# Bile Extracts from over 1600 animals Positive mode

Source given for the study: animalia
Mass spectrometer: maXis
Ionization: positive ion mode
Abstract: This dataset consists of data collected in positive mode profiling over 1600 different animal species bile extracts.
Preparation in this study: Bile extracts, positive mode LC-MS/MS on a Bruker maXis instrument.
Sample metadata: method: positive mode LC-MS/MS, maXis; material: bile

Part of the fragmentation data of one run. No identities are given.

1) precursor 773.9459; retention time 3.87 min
[337.251 ... 156; 338.254 ... 42; 462.265 ... 999; 463.268 ... 310; 464.267 ... 93; 480.276 ... 437; 481.280 ... 133; 498.286 ... 282; 499.289 ... 85; 516.297 ... 105]

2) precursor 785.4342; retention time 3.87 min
[337.251 ... 188; 338.251 ... 47; 462.265 ... 999; 463.269 ... 302; 464.268 ... 93; 480.276 ... 317; 481.279 ... 105; 484.235 ... 106; 485.238 ... 40; 498.287 ... 165; 499.290 ... 58; 516.296 ... 48; 520.264 ... 45; 538.277 ... 142; 539.280 ... 49]

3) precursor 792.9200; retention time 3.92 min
[337.251 ... 170; 338.256 ... 47; 462.265 ... 999; 463.269 ... 301; 464.266 ... 87; 480.278 ... 322; 481.280 ... 97; 498.287 ... 164; 499.290 ... 55; 500.215 ... 120; 516.298 ... 41; 518.225 ... 45; 554.248 ... 65]

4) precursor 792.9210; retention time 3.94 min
[337.250 ... 177; 338.255 ... 47; 462.266 ... 999; 463.269 ... 315; 464.266 ... 88; 480.275 ... 331; 481.281 ... 99; 498.285 ... 154; 499.288 ... 50; 500.214 ... 132; 518.224 ... 50; 554.246 ... 77]

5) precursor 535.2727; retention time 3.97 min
[126.021 ... 69; 208.063 ... 68; 227.143 ... 72; 319.242 ... 91; 337.252 ... 345; 338.255 ... 94; 462.265 ... 999; 463.269 ... 307; 464.267 ... 101; 480.277 ... 82; 481.243 ... 44; 484.241 ... 56; 500.214 ... 276; 501.216 ... 73; 502.246 ... 52; 518.226 ... 159; 519.229 ... 42; 520.260 ... 71]

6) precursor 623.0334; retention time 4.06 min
[269.936 ... 51; 289.940 ... 62; 290.925 ... 41; 331.953 ... 119; 351.960 ... 75; 353.955 ... 43; 393.971 ... 209; 395.967 ... 51; 413.975 ... 119; 415.971 ... 154; 455.985 ... 178; 457.986 ... 50; 475.993 ... 260; 477.991 ... 386; 540.006 ... 999; 541.010 ... 98; 558.017 ... 371; 559.021 ... 50; 623.033 ... 998]

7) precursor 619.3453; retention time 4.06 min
[120.081 ... 97; 261.124 ... 84; 269.935 ... 41; 287.947 ... 48; 289.943 ... 50; 291.941 ... 40; 331.953 ... 120; 332.158 ... 90; 333.950 ... 41; 351.958 ... 86; 393.969 ... 228; 413.977 ... 109; 415.973 ... 143; 455.989 ... 214; 457.985 ... 73; 462.267 ... 46; 475.994 ... 211; 477.989 ... 407; 478.980 ... 51; 540.007 ... 999; 541.009 ... 71; 558.016 ... 314]

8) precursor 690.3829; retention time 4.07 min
[120.081 ... 285; 189.123 ... 46; 219.113 ... 64; 261.122 ... 734; 262.127 ... 108; 290.148 ... 60; 304.164 ... 57; 332.159 ... 999; 333.162 ... 199; 403.195 ... 373; 404.199 ... 85; 462.265 ... 42]

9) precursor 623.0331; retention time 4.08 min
[245.937 ... 41; 269.936 ... 40; 289.943 ... 72; 290.924 ... 40; 291.937 ... 46; 329.955 ... 41; 331.953 ... 123; 333.948 ... 43; 351.960 ... 79; 353.958 ... 55; 373.963 ... 44; 393.970 ... 249; 413.975 ... 152; 415.974 ... 165; 455.989 ... 217; 457.984 ... 69; 475.995 ... 232; 477.990 ... 418; 478.986 ... 42; 540.007 ... 978; 541.010 ... 141; 558.017 ... 320; 559.017 ... 44; 623.032 ... 999]

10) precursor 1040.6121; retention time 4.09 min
[462.267 ... 918; 463.272 ... 231; 464.278 ... 499; 465.285 ... 171; 480.277 ... 819; 481.279 ... 273; 482.285 ... 279; 483.293 ... 86; 498.287 ... 999; 499.289 ... 235; 500.296 ... 235; 501.300 ... 69; 502.299 ... 89; 516.297 ... 674; 517.303 ... 187; 518.293 ... 78; 520.307 ... 213; 521.311 ... 67; 522.315 ... 66; 536.299 ... 98; 538.319 ... 370; 539.320 ... 158; 556.328 ... 588; 557.331 ... 178; 1015.597 ... 132; 1016.608 ... 80; 1031.593 ... 123; 1032.604 ... 73]

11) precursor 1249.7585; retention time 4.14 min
[464.281 ... 999; 465.284 ... 301; 466.279 ... 88; 482.292 ... 707; 483.296 ... 237; 484.293 ... 63; 500.302 ... 397; 501.312 ... 119; 502.290 ... 82; 520.305 ... 71; 538.324 ... 44; 556.339 ... 57; 981.595 ... 47; 999.597 ... 286; 1000.605 ... 179; 1001.600 ... 80]

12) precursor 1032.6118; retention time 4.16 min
[399.324 ... 95; 417.334 ... 73; 464.281 ... 999; 465.284 ... 296; 466.282 ... 82; 479.280 ... 88; 482.293 ... 192; 483.295 ... 55; 497.293 ... 80; 500.301 ... 60]

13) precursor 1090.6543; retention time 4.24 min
[379.297 ... 50; 504.312 ... 999; 505.316 ... 343; 506.314 ... 95; 522.323 ... 655; 523.326 ... 225; 524.325 ... 67; 540.333 ... 272; 541.339 ... 83; 558.344 ... 135; 559.349 ... 53]

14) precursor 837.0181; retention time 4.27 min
[379.297 ... 54; 504.312 ... 999; 505.316 ... 322; 506.314 ... 93; 522.323 ... 646; 523.325 ... 205; 524.325 ... 60; 540.334 ... 236; 541.337 ... 79; 558.344 ... 98]

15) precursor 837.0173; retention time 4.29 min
[379.298 ... 51; 504.313 ... 999; 505.316 ... 308; 506.315 ... 95; 522.323 ... 610; 523.327 ... 199; 524.325 ... 62; 540.333 ... 222; 541.336 ... 71; 558.345 ... 90]

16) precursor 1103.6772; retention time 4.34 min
[504.313 ... 823; 505.317 ... 253; 506.318 ... 76; 522.323 ... 999; 523.327 ... 339; 524.325 ... 102; 540.335 ... 773; 541.338 ... 256; 542.340 ... 92; 558.345 ... 609; 559.347 ... 175; 560.347 ... 64]

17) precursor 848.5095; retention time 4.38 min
[379.296 ... 46; 504.313 ... 754; 505.316 ... 291; 506.309 ... 89; 522.323 ... 497; 523.325 ... 208; 524.334 ... 48; 526.294 ... 80; 540.333 ... 152; 541.343 ... 51; 544.308 ... 86; 558.348 ... 64; 562.317 ... 222; 563.322 ... 80; 580.327 ... 999; 581.331 ... 362; 582.331 ... 104]

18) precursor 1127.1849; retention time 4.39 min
[504.313 ... 747; 505.317 ... 279; 506.315 ... 96; 522.324 ... 999; 523.326 ... 314; 524.326 ... 108; 540.334 ... 687; 541.338 ... 241; 542.335 ... 69; 558.346 ... 582; 559.349 ... 174; 560.348 ... 52; 562.320 ... 60; 575.369 ... 108; 580.328 ... 973; 581.330 ... 323; 582.329 ... 115; 1115.693 ... 240; 1116.695 ... 138; 1117.696 ... 74]

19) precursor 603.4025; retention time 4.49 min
[110.073 ... 58; 126.021 ... 70; 198.144 ... 70; 202.159 ... 58; 213.159 ... 70; 236.127 ... 64; 237.115 ... 63; 240.170 ... 63; 241.194 ... 123; 250.107 ... 89; 253.195 ... 130; 264.173 ... 59; 330.144 ... 72; 363.305 ... 60; 379.248 ... 79; 379.302 ... 433; 380.328 ... 75; 393.178 ... 64; 394.194 ... 112; 413.246 ... 66; 504.212 ... 92; 504.315 ... 999; 505.307 ... 454; 522.326 ... 226; 523.328 ... 104; 546.263 ... 59; 566.281 ... 92; 603.394 ... 233]

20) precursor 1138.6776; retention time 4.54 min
[504.314 ... 504; 505.315 ... 245; 506.320 ... 134; 522.325 ... 383; 523.326 ... 185; 524.325 ... 70; 526.300 ... 42; 540.331 ... 195; 541.337 ... 93; 542.332 ... 46; 544.304 ... 74; 558.344 ... 119; 559.348 ... 65; 560.337 ... 44; 562.315 ... 210; 563.313 ... 78; 580.326 ... 999; 581.331 ... 333; 582.330 ... 103; 596.289 ... 48]

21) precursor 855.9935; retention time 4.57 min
[294.211 ... 40; 379.304 ... 82; 504.200 ... 54; 504.312 ... 999; 505.316 ... 343; 506.316 ... 134; 522.322 ... 556; 523.318 ... 165; 524.316 ... 60; 526.291 ... 60; 540.334 ... 144; 542.261 ... 62; 544.306 ... 50; 558.353 ... 42; 562.315 ... 125; 580.230 ... 40; 580.331 ... 433; 581.318 ... 111; 596.288 ... 217; 597.292 ... 63]

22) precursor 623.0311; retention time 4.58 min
[245.937 ... 43; 269.934 ... 42; 274.932 ... 42; 287.947 ... 55; 289.944 ... 78; 290.926 ... 52; 291.939 ... 53; 329.955 ... 45; 331.952 ... 142; 351.960 ... 88; 352.944 ... 42; 353.952 ... 60; 393.970 ... 262; 395.966 ... 45; 413.976 ... 151; 415.972 ... 162; 455.987 ... 227; 457.984 ... 68; 475.994 ... 230; 477.988 ... 364; 478.987 ... 62; 540.005 ... 999; 541.011 ... 130; 558.017 ... 350; 559.018 ... 46; 623.031 ... 942]

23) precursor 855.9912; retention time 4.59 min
[504.223 ... 45; 504.312 ... 999; 505.319 ... 377; 506.312 ... 75; 507.322 ... 40; 522.324 ... 487; 523.332 ... 151; 524.317 ... 44; 540.335 ... 154; 541.336 ... 47; 542.271 ... 45; 544.301 ... 41; 558.346 ... 79; 562.310 ... 90; 563.325 ... 44; 578.286 ... 45; 580.326 ... 366; 581.327 ... 106; 582.330 ... 45; 596.215 ... 47; 596.292 ... 238; 597.294 ... 62; 598.296 ... 45]

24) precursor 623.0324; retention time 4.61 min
[125.991 ... 56; 269.935 ... 50; 287.952 ... 40; 289.943 ... 86; 290.927 ... 57; 329.962 ... 44; 331.954 ... 122; 351.960 ... 113; 353.953 ... 49; 391.977 ... 40; 393.971 ... 204; 395.968 ... 44; 413.976 ... 144; 415.968 ... 165; 455.986 ... 207; 457.985 ... 63; 475.992 ... 237; 477.988 ... 406; 478.988 ... 50; 540.006 ... 999; 541.009 ... 139; 558.018 ... 319; 623.032 ... 936]

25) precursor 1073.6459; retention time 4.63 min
[126.022 ... 44; 337.248 ... 45; 379.299 ... 97; 462.271 ... 140; 463.269 ... 79; 480.278 ... 59; 504.315 ... 999; 505.318 ... 341; 506.317 ... 125; 522.239 ... 54; 522.322 ... 713; 523.330 ... 217; 524.328 ... 60; 540.337 ... 173; 558.341 ... 68]

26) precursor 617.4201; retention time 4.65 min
[126.025 ... 49; 130.049 ... 99; 145.098 ... 71; 199.150 ... 65; 201.160 ... 43; 227.180 ... 80; 241.195 ... 49; 250.110 ... 136; 253.193 ... 105; 255.209 ... 59; 269.188 ... 40; 287.941 ... 47; 351.296 ... 45; 379.294 ... 280; 380.306 ... 41; 393.967 ... 67; 413.971 ... 74; 415.972 ... 83; 475.985 ... 64; 477.984 ... 102; 504.314 ... 999; 505.317 ... 309; 506.319 ... 89; 522.310 ... 106; 523.329 ... 40; 540.004 ... 309; 558.007 ... 91]

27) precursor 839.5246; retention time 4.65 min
[379.298 ... 58; 504.312 ... 999; 505.316 ... 338; 506.316 ... 105; 522.323 ... 638; 523.327 ... 206; 524.325 ... 66; 540.334 ... 189; 541.337 ... 66; 558.346 ... 85]

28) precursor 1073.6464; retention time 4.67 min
[379.301 ... 64; 462.263 ... 149; 480.274 ... 75; 504.313 ... 999; 505.318 ... 327; 506.322 ... 102; 522.325 ... 623; 523.328 ... 180; 524.333 ... 73; 540.338 ... 211; 541.341 ... 63; 558.349 ... 61]

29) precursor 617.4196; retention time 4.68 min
[97.101 ... 52; 126.022 ... 94; 135.117 ... 42; 159.111 ... 42; 173.133 ... 41; 199.148 ... 49; 227.178 ... 72; 241.195 ... 73; 250.111 ... 97; 253.186 ... 55; 255.213 ... 66; 281.224 ... 46; 331.955 ... 50; 379.249 ... 55; 379.300 ... 232; 380.301 ... 81; 393.967 ... 63; 442.347 ... 68; 455.979 ... 44; 475.992 ... 69; 477.973 ... 114; 504.314 ... 999; 505.316 ... 314; 506.312 ... 94; 522.322 ... 140; 540.008 ... 222; 558.029 ... 68]

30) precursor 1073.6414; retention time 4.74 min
[379.296 ... 53; 462.268 ... 147; 463.271 ... 51; 480.281 ... 55; 498.282 ... 43; 504.313 ... 999; 505.315 ... 307; 506.316 ... 97; 522.323 ... 770; 523.328 ... 218; 540.333 ... 199; 541.338 ... 83; 558.341 ... 73]

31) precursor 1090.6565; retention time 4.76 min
[379.300 ... 71; 504.313 ... 999; 505.315 ... 329; 506.315 ... 112; 522.222 ... 56; 522.324 ... 726; 523.326 ... 254; 524.330 ... 76; 540.335 ... 249; 541.335 ... 64; 558.343 ... 121; 580.331 ... 45]

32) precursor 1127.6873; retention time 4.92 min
[504.315 ... 775; 505.319 ... 243; 506.312 ... 61; 516.307 ... 55; 522.323 ... 959; 523.326 ... 326; 524.329 ... 97; 540.335 ... 845; 541.337 ... 160; 542.334 ... 74; 552.328 ... 52; 558.347 ... 628; 559.354 ... 182; 562.318 ... 75; 569.369 ... 41; 570.359 ... 48; 575.373 ... 227; 576.372 ... 48; 580.328 ... 999; 581.335 ... 324; 582.321 ... 87; 1115.687 ... 171; 1116.707 ... 103; 1117.696 ... 41]

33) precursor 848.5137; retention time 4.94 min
[379.302 ... 68; 504.314 ... 999; 505.317 ... 283; 506.313 ... 84; 522.323 ... 480; 523.326 ... 206; 524.323 ... 58; 526.297 ... 81; 540.334 ... 137; 541.340 ... 77; 544.310 ... 121; 558.342 ... 67; 562.319 ... 260; 563.317 ... 129; 580.329 ... 968; 581.225 ... 41; 581.329 ... 422; 582.332 ... 107]

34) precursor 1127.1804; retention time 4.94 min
[504.312 ... 755; 505.319 ... 288; 506.315 ... 77; 516.316 ... 109; 522.323 ... 978; 523.331 ... 268; 524.319 ... 100; 534.327 ... 71; 536.329 ... 45; 540.335 ... 735; 541.333 ... 207; 542.341 ... 77; 548.391 ... 76; 549.396 ... 46; 552.342 ... 76; 558.344 ... 561; 559.354 ... 120; 560.355 ... 51; 562.310 ... 45; 563.314 ... 51; 570.352 ... 79; 575.362 ... 166; 580.329 ... 999; 581.330 ... 375; 582.334 ... 74; 1115.683 ... 162; 1116.695 ... 67]

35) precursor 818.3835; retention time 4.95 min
[355.263 ... 84; 504.315 ... 269; 505.315 ... 79; 522.316 ... 56; 596.292 ... 999; 597.294 ... 342; 598.287 ... 94; 614.303 ... 70]

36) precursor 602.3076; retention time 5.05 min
[131.069 ... 16; 135.119 ... 22; 144.043 ... 19; 149.023 ... 68; 184.076 ... 117; 185.071 ... 15; 187.109 ... 19; 205.131 ... 21; 214.182 ... 18; 227.179 ... 18; 319.192 ... 17; 337.254 ... 19; 351.294 ... 23; 352.306 ... 20; 369.317 ... 43; 370.324 ... 20; 377.221 ... 17; 388.329 ... 15; 504.317 ... 18; 529.290 ... 17; 545.284 ... 18; 545.342 ... 16; 566.250 ... 20; 566.296 ... 24; 596.296 ... 18; 597.301 ... 15; 600.298 ... 35; 602.309 ... 999]

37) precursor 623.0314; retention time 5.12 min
[269.936 ... 43; 287.946 ... 48; 289.942 ... 83; 291.938 ... 54; 329.957 ... 42; 331.951 ... 128; 333.953 ... 49; 351.960 ... 136; 373.967 ... 45; 391.975 ... 43; 393.969 ... 230; 395.971 ... 42; 411.987 ... 48; 413.974 ... 163; 415.970 ... 156; 416.965 ... 43; 455.990 ... 246; 457.984 ... 59; 475.989 ... 214; 477.989 ... 388; 478.986 ... 53; 540.005 ... 999; 541.011 ... 121; 558.016 ... 341; 559.021 ... 59; 585.276 ... 41; 603.285 ... 80; 623.032 ... 830]

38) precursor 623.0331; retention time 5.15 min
[204.972 ... 48; 269.934 ... 40; 287.948 ... 58; 289.939 ... 72; 291.934 ... 48; 311.950 ... 45; 329.954 ... 49; 331.952 ... 133; 333.952 ... 47; 349.963 ... 58; 351.954 ... 125; 373.962 ... 49; 391.974 ... 40; 393.970 ... 255; 395.967 ... 42; 413.978 ... 154; 415.972 ... 151; 455.985 ... 267; 457.982 ... 65; 475.992 ... 241; 477.984 ... 317; 478.989 ... 69; 540.008 ... 999; 541.008 ... 102; 558.016 ... 366; 559.025 ... 44; 623.032 ... 806]

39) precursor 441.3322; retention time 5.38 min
[130.051 ... 37; 134.056 ... 36; 135.074 ... 31; 135.097 ... 31; 135.120 ... 113; 137.094 ... 35; 143.090 ... 51; 184.073 ... 117; 185.081 ... 31; 207.106 ... 33; 227.178 ... 46; 231.048 ... 45; 270.101 ... 36; 328.247 ... 33; 346.265 ... 33; 375.336 ... 36; 379.334 ... 34; 438.172 ... 34; 441.331 ... 999]

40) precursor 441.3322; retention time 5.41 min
[96.088 ... 43; 109.104 ... 92; 111.116 ... 40; 129.096 ... 62; 133.070 ... 38; 156.094 ... 42; 159.118 ... 41; 165.055 ... 39; 165.087 ... 44; 173.129 ... 49; 174.098 ... 57; 181.095 ... 41; 184.075 ... 168; 184.117 ... 43; 227.163 ... 55; 228.144 ... 39; 239.116 ... 40; 284.152 ... 41; 292.208 ... 42; 324.318 ... 41; 328.254 ... 48; 338.190 ... 49; 396.207 ... 43; 423.348 ... 37; 425.314 ... 39; 439.203 ... 42; 439.257 ... 48; 441.333 ... 999]

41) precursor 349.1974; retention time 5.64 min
[112.049 ... 102; 114.069 ... 265; 119.087 ... 95; 126.062 ... 92; 135.083 ... 121; 140.081 ... 106; 145.070 ... 129; 149.100 ... 124; 152.088 ... 82; 171.112 ... 88; 177.128 ... 120; 179.149 ... 98; 184.044 ... 121; 184.073 ... 130; 190.957 ... 96; 208.965 ... 99; 264.263 ... 139; 265.266 ... 116; 282.271 ... 228; 306.195 ... 98; 306.242 ... 309; 306.299 ... 104; 320.267 ... 222; 332.257 ... 88; 332.302 ... 125; 334.285 ... 240; 347.265 ... 110; 349.198 ... 999]

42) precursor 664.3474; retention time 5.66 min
[107.087 ... 101; 122.059 ... 162; 140.065 ... 372; 152.063 ... 113; 184.072 ... 601; 188.091 ... 999; 189.083 ... 86; 203.181 ... 171; 206.094 ... 140; 220.041 ... 270; 276.064 ... 85; 294.076 ... 299; 312.199 ... 95; 337.280 ... 109; 361.271 ... 996; 362.277 ... 191; 363.254 ... 87; 457.218 ... 153; 487.359 ... 142; 487.381 ... 142; 562.291 ... 99; 564.297 ... 99; 580.237 ... 90; 580.311 ... 380; 581.308 ... 139; 621.946 ... 98; 622.036 ... 502; 623.039 ... 121]

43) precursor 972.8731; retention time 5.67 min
[136.075 ... 194; 175.119 ... 158; 184.074 ... 102; 243.134 ... 119; 246.152 ... 162; 257.121 ... 140; 302.134 ... 101; 317.191 ... 171; 328.197 ... 125; 356.192 ... 363; 361.269 ... 91; 431.240 ... 240; 488.255 ... 999; 489.241 ... 213; 542.318 ... 578; 543.327 ... 93; 552.316 ... 151; 559.294 ... 600; 560.285 ... 125; 656.385 ... 85; 672.378 ... 315; 673.391 ... 117; 801.431 ... 277; 802.432 ... 150; 828.475 ... 116; 829.464 ... 105; 914.515 ... 213; 915.516 ... 126]

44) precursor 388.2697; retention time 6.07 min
[114.066 ... 999; 115.069 ... 64; 125.002 ... 47; 184.072 ... 338; 250.193 ... 59; 278.186 ... 138; 334.205 ... 50; 352.223 ... 58]

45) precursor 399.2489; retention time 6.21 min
[98.985 ... 194; 114.065 ... 832; 124.999 ... 319; 130.061 ... 999; 131.061 ... 80; 133.099 ... 68; 143.009 ... 171; 180.168 ... 77; 184.025 ... 70; 184.070 ... 819; 199.072 ... 341; 250.183 ... 180; 254.282 ... 265; 255.288 ... 136; 264.279 ... 72; 268.300 ... 116; 278.185 ... 284; 279.183 ... 131; 307.320 ... 75; 352.229 ... 75; 352.319 ... 206; 356.284 ... 75; 365.319 ... 79; 366.307 ... 124; 379.305 ... 74; 396.309 ... 128; 397.228 ... 96; 397.294 ... 93]

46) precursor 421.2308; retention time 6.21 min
[124.996 ... 79; 126.064 ... 61; 135.117 ... 72; 141.085 ... 65; 146.951 ... 111; 146.978 ... 608; 147.115 ... 55; 179.146 ... 76; 184.071 ... 308; 188.018 ... 52; 203.041 ... 253; 221.052 ... 670; 241.175 ... 81; 262.151 ... 68; 321.142 ... 999; 322.151 ... 95; 323.134 ... 95; 336.298 ... 163; 339.216 ... 51; 362.317 ... 55; 379.337 ... 63; 392.308 ... 148; 394.297 ... 69; 401.332 ... 56; 418.327 ... 53; 419.278 ... 61; 419.350 ... 51; 421.227 ... 935]

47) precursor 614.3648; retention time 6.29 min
[122.061 ... 125; 140.072 ... 214; 158.081 ... 419; 159.088 ... 52; 176.089 ... 239; 184.076 ... 110; 220.033 ... 112; 276.054 ... 45; 294.070 ... 131; 301.145 ... 47; 335.122 ... 158; 341.301 ... 999; 342.304 ... 245; 542.323 ... 93; 560.333 ... 74; 561.341 ... 49]

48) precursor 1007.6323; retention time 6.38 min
[184.075 ... 152; 216.063 ... 49; 341.303 ... 999; 342.309 ... 222; 421.271 ... 78; 464.313 ... 156; 465.314 ... 46; 482.322 ... 408; 483.323 ... 111; 524.368 ... 279; 525.372 ... 74; 526.285 ... 97]

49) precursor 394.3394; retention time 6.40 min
[95.056 ... 53; 95.088 ... 106; 99.044 ... 49; 112.053 ... 53; 114.037 ... 87; 114.066 ... 930; 117.073 ... 75; 126.042 ... 58; 126.061 ... 92; 128.082 ... 68; 159.121 ... 48; 184.074 ... 154; 225.036 ... 55; 264.171 ... 47; 264.270 ... 48; 282.285 ... 52; 291.279 ... 99; 334.306 ... 85; 336.283 ... 55; 336.306 ... 83; 348.289 ... 51; 350.311 ... 153; 351.325 ... 66; 352.300 ... 154; 362.314 ... 999; 363.318 ... 313; 392.318 ... 59; 394.336 ... 927]

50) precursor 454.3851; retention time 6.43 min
[105.072 ... 70; 109.106 ... 58; 114.066 ... 206; 121.108 ... 61; 144.068 ... 50; 144.100 ... 192; 145.086 ... 49; 147.118 ... 53; 162.114 ... 46; 166.094 ... 52; 180.111 ... 133; 184.072 ... 999; 185.064 ... 61; 198.121 ... 46; 212.133 ... 55; 280.299 ... 216; 305.234 ... 46; 313.274 ... 127; 325.232 ... 56; 376.326 ... 112; 395.314 ... 67; 420.361 ... 84; 424.362 ... 44; 436.328 ... 92; 452.279 ... 54; 452.315 ... 52; 452.372 ... 93; 454.387 ... 579]

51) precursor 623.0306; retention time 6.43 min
[125.992 ... 51; 184.073 ... 297; 208.164 ... 49; 269.939 ... 68; 287.949 ... 47; 289.949 ... 56; 290.923 ... 60; 291.937 ... 56; 329.960 ... 72; 331.955 ... 127; 333.953 ... 55; 351.960 ... 116; 352.947 ... 53; 353.959 ... 51; 393.969 ... 306; 395.959 ... 47; 413.972 ... 135; 415.976 ... 167; 455.989 ... 237; 457.983 ... 67; 475.991 ... 200; 477.988 ... 447; 478.989 ... 49; 539.892 ... 55; 540.004 ... 999; 541.006 ... 124; 558.012 ... 364; 623.029 ... 814]
